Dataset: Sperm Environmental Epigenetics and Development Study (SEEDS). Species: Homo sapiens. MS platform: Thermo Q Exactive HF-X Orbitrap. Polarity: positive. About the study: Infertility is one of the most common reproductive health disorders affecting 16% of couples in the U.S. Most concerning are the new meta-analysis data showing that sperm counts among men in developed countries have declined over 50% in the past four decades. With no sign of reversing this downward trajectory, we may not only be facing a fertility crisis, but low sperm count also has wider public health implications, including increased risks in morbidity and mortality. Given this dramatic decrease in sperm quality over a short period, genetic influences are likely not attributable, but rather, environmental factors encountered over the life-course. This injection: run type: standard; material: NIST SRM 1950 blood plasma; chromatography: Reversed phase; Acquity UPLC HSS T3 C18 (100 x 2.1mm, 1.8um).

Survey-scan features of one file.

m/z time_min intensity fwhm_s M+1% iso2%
112.0870 4.12 1.2e5 18 - -
398.7244 4.18 1.7e5 8 - -
301.1410 4.20 2.0e5 61 - -
161.0566 4.20 1.1e5 15 - -
174.9915 4.23 5.4e5 28 - -
157.9780 4.23 5.0e5 325 - -
149.0157 4.23 2.2e5 9 - -
163.9808 4.23 2.1e5 36 - -
151.0083 4.23 1.8e5 29 - -
173.0331 4.23 1.4e5 18 - -
217.0159 4.23 1.4e5 17 - -
145.0497 4.25 2.1e6 14 - -
157.0838 4.28 1.0e7 12 - -
166.9850 4.28 5.0e6 17 - -
161.0122 4.28 3.1e6 34 5 -
90.9767 4.28 1.7e6 438 - -
176.0742 4.28 1.7e6 6 - -
111.0442 4.28 1.6e6 6 - -
140.0683 4.30 7.6e6 91 - -
146.1177 4.30 4.0e6 6 - -
203.0538 4.30 3.0e6 6 - -
151.0367 4.30 1.0e6 5 - -
173.0246 4.30 1.6e5 23 - -
83.0856 4.30 1.2e5 31 - -
217.1048 4.33 6.7e6 6 - -
126.0552 4.33 2.5e6 6 - -
108.0440 4.33 1.5e5 11 - -
147.1130 4.33 1.4e5 23 - -
159.0653 4.35 1.6e5 30 - -
141.0523 4.38 7.4e6 5 - -
203.0227 4.38 5.5e6 5 - -
218.9951 4.38 3.5e6 5 - -
195.0994 4.38 1.3e5 8 - -
252.9997 4.40 9.5e6 5 - -
235.0489 4.40 3.1e6 5 - -
120.0809 4.40 8.8e5 7 - -
166.0864 4.40 7.1e5 15 - -
137.9930 4.40 1.6e5 9 - -
209.9822 4.40 1.5e5 14 - -
128.0820 4.40 1.5e5 60 - -
134.0602 4.43 4.0e6 4 - -
186.0527 4.43 1.0e6 5 - -
186.0121 4.43 1.4e5 18 - -
132.0445 4.45 2.0e6 5 12 -
122.0602 4.45 2.8e5 25 - -
262.9162 4.45 2.2e5 128 - -
113.0229 4.45 2.1e5 24 - -
115.0868 4.45 1.6e5 107 - -
160.0758 4.47 6.8e6 5 - -
166.9849 4.47 5.7e6 7 - -
237.0793 4.47 4.2e6 290 7 8
91.0543 4.47 3.3e6 5 - -
171.0633 4.47 2.5e6 5 - -
169.0472 4.47 1.4e6 5 - -
144.9976 4.47 7.8e5 70 - -
143.0689 4.47 6.1e5 4 - -
238.0789 4.47 5.5e5 350 - -
203.0163 4.47 4.8e5 264 - -
313.0772 4.47 4.2e5 11 - -
241.0378 4.47 3.3e5 8 - -
185.0786 4.47 3.0e5 19 - -
297.0460 4.47 2.9e5 7 - -
141.0550 4.47 2.7e5 47 - -
153.0547 4.47 2.4e5 24 - -
112.0394 4.47 2.3e5 291 - -
120.0657 4.47 2.3e5 289 - -
226.9515 4.47 2.2e5 126 - -
152.0085 4.47 2.2e5 48 - -
105.0700 4.47 2.0e5 15 - -
134.1177 4.49 1.0e7 18 - -
196.0030 4.49 9.5e6 33 - -
116.9841 4.49 6.0e5 40 - -
161.0015 4.49 4.7e5 384 - -
150.9690 4.54 9.4e6 9 - -
201.0734 4.54 4.4e5 6 - -
135.0029 4.54 1.9e5 92 - -
219.0541 4.57 5.7e5 10 - -
166.0863 4.57 3.8e5 17 - -
116.1435 4.57 2.1e5 14 - -
113.0598 4.59 5.8e5 88 - -
89.9623 4.59 1.2e5 15 - -
176.0742 4.62 3.4e6 6 - -
153.0524 4.62 1.7e6 54 - -
129.0548 4.62 1.4e6 6 - -
151.0367 4.62 3.2e5 9 - -
160.1335 4.62 1.3e5 11 - -
84.9598 4.67 1.0e7 15 - -
123.0442 4.67 1.1e6 18 - -
136.1123 4.67 2.5e5 80 - -
173.0336 4.67 1.2e5 14 - -
155.0680 4.70 1.1e6 6 - -
126.0551 4.70 7.1e5 6 - -
127.0391 4.72 2.1e6 68 - -
121.0286 4.72 1.7e6 6 - -
203.0228 4.72 1.1e6 5 - -
167.0316 4.72 8.9e5 8 - -
185.0289 4.72 1.9e5 211 - -
187.0943 4.77 4.4e6 6 - -
143.0705 4.77 5.1e5 9 - -
165.0523 4.77 3.4e5 20 - -
